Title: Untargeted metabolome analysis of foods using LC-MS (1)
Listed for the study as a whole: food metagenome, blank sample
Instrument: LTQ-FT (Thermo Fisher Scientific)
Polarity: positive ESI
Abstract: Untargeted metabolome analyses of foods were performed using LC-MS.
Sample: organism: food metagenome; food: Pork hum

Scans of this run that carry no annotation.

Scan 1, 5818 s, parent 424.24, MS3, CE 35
+++ [20-100%]: 290.47	308.43	172.98	325.98	268.06
++ [5-20%]: 354.52	173.97

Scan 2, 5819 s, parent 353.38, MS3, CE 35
+++ [20-100%]: 88.45	235.51

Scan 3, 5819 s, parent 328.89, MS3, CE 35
+++ [20-100%]: 272.92	213.51
++ [5-20%]: 217.09

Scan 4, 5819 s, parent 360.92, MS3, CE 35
+++ [20-100%]: 259.12
++ [5-20%]: 287.06

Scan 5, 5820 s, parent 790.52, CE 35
+++ [20-100%]: 772.49	754.56	654.47	672.44	631.79	753.95
++ [5-20%]: 614.49	613.42	531.54	632.57	736.51
+ [0-5%]: 491.60	649.18	270.93	389.31

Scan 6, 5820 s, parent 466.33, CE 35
+++ [20-100%]: 449.33	424.29	448.47
++ [5-20%]: 423.22
+ [0-5%]: 252.17

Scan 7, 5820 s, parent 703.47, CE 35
+++ [20-100%]: 409.41	353.26	545.58	685.56	351.23	407.37	603.65	616.77	615.83
++ [5-20%]: 604.67	546.54	317.28	373.17	335.33	391.18	574.51	590.53	410.10	408.43	333.32	618.45	579.34	508.82	422.52	450.49	392.71	478.93	337.22

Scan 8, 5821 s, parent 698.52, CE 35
+++ [20-100%]: 680.64	565.65	249.35	385.07	545.66
++ [5-20%]: 221.30	662.54	681.45	613.35

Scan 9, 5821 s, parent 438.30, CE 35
+++ [20-100%]: 420.31	284.29
++ [5-20%]: 421.19
+ [0-5%]: 266.29	395.15

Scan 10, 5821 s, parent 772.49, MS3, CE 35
+++ [20-100%]: 754.49	631.51
++ [5-20%]: 613.73	491.59	726.48	736.68
+ [0-5%]: 351.66

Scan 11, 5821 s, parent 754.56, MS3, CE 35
+++ [20-100%]: 613.61	736.71
++ [5-20%]: 491.54	407.83
+ [0-5%]: 630.31

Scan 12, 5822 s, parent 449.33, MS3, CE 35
+++ [20-100%]: 155.11	250.74	295.40	294.10	293.22	279.94	406.28	351.30
++ [5-20%]: 416.47

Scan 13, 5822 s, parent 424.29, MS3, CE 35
+++ [20-100%]: 172.96	154.98	297.58
++ [5-20%]: 367.46	353.46	139.12	264.98	326.11	311.07	173.58	275.73
+ [0-5%]: 251.85

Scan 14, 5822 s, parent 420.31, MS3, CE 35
+++ [20-100%]: 266.38
+ [0-5%]: 175.78

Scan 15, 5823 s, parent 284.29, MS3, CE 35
+++ [20-100%]: 266.34
++ [5-20%]: 240.25

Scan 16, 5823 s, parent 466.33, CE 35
+++ [20-100%]: 448.37	423.25	447.56
+ [0-5%]: 311.42	312.53

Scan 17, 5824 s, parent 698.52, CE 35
+++ [20-100%]: 553.47	640.73	412.89	591.40	680.13	251.21	633.50	511.95
++ [5-20%]: 665.86	655.60	376.83	205.41

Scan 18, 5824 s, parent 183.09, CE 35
+++ [20-100%]: 164.89	146.81
++ [5-20%]: 128.91

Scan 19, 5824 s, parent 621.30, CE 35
+++ [20-100%]: 603.24	561.66	403.28	589.47	361.13	523.28
++ [5-20%]: 449.20	522.49	547.49	603.91	575.23	327.14	519.33	445.70	343.17	457.55	511.05	441.55	559.77	203.17	586.35	351.24	443.54	527.52	375.83	548.23
+ [0-5%]: 365.27	287.26

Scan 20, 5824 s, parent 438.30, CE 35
+++ [20-100%]: 420.33	284.37
++ [5-20%]: 395.11	421.39
+ [0-5%]: 266.36

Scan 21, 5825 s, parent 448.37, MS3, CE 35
+++ [20-100%]: 292.40	251.00	294.33	293.50	405.14	154.81
++ [5-20%]: 392.38	350.27	180.22	430.17	263.26	151.04	152.57	153.19

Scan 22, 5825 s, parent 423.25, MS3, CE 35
+++ [20-100%]: 173.04
++ [5-20%]: 338.87	249.53	367.17	311.22	154.99	325.47
+ [0-5%]: 307.42	423.02	143.96	166.86	181.13

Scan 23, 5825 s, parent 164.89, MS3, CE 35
+++ [20-100%]: 146.99	128.94

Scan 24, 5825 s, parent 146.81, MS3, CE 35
+++ [20-100%]: 68.94	128.97	100.88
++ [5-20%]: 83.07	102.84
+ [0-5%]: 110.74

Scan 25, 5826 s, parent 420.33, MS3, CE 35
+++ [20-100%]: 266.34

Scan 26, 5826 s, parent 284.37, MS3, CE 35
+++ [20-100%]: 266.37	240.62
++ [5-20%]: 97.88

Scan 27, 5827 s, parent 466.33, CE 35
+++ [20-100%]: 448.38	423.31	447.53
+ [0-5%]: 311.42	172.98

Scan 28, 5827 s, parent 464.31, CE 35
+++ [20-100%]: 446.30	310.36
+ [0-5%]: 292.42

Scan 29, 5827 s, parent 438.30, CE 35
+++ [20-100%]: 420.32	284.41
++ [5-20%]: 421.28
+ [0-5%]: 266.41	395.13

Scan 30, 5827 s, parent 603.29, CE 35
+++ [20-100%]: 409.33	342.95	585.49	408.24	560.79	269.10	287.56	331.30	215.33	401.04
++ [5-20%]: 309.31	583.77	483.75	441.07	317.08	299.15	188.88	185.35	457.46

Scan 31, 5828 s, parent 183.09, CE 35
+++ [20-100%]: 165.00	146.95
++ [5-20%]: 128.96
+ [0-5%]: 146.27

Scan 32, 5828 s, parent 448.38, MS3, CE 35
+++ [20-100%]: 292.51	294.59	405.27	155.04	293.38	303.59	350.76	251.29	392.62	194.92
++ [5-20%]: 387.52	371.21	139.07

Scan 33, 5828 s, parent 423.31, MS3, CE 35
+++ [20-100%]: 173.06
++ [5-20%]: 311.40	353.15	162.98	307.46	372.93	154.79	251.53
+ [0-5%]: 339.30	267.26	138.79

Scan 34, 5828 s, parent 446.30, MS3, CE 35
+++ [20-100%]: 292.36

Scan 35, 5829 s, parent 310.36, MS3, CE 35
+++ [20-100%]: 292.32	266.65
++ [5-20%]: 95.01	108.86	244.06	257.58	107.03

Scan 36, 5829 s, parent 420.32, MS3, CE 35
+++ [20-100%]: 266.38

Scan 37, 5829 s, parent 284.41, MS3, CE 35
+++ [20-100%]: 266.38

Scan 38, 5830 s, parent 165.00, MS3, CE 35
+++ [20-100%]: 146.96
++ [5-20%]: 128.96
+ [0-5%]: 69.06

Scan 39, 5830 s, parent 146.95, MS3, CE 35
+++ [20-100%]: 68.89
++ [5-20%]: 128.95

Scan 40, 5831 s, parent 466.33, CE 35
+++ [20-100%]: 448.39	447.55	423.25
++ [5-20%]: 311.42
+ [0-5%]: 312.58

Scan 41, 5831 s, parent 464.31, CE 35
+++ [20-100%]: 446.39	310.40
+ [0-5%]: 292.47

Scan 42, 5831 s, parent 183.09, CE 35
+++ [20-100%]: 164.91	146.94
++ [5-20%]: 128.88

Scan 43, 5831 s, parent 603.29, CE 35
+++ [20-100%]: 287.32	361.35	585.11	269.17	441.40
++ [5-20%]: 335.42	529.53	372.13	393.28	227.35	449.36	343.20	311.40	316.99	199.03	334.76	567.59	586.02	229.05	514.46	325.23	524.04	213.06
+ [0-5%]: 566.61	445.85	374.40	467.39	391.53

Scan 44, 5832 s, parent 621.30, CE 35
+++ [20-100%]: 603.26	602.14	522.48	494.34
++ [5-20%]: 268.81	585.37	361.29	408.77	229.91	320.37	332.21	439.36	440.40	506.63	554.39	545.68	490.39	343.36	571.55
+ [0-5%]: 537.70	283.02	448.30	479.57	277.00	493.45	325.19	321.37

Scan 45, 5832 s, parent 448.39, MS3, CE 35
+++ [20-100%]: 294.41	292.51	250.94	155.01	405.24	307.10	293.25
++ [5-20%]: 394.15	312.40	211.94
+ [0-5%]: 180.78

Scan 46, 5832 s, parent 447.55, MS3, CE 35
+++ [20-100%]: 293.46
++ [5-20%]: 312.46	292.43
+ [0-5%]: 278.96

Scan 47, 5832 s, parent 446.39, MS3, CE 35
+++ [20-100%]: 292.40

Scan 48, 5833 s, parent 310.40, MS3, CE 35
+++ [20-100%]: 292.34	114.35	155.90	266.61
++ [5-20%]: 99.97	124.12	97.88

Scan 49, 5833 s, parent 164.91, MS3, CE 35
+++ [20-100%]: 146.86	129.06
++ [5-20%]: 103.16
+ [0-5%]: 98.97

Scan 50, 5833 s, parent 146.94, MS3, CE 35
+++ [20-100%]: 128.80	135.96	68.96	116.76

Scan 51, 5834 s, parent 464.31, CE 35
+++ [20-100%]: 446.35	310.41
+ [0-5%]: 292.38
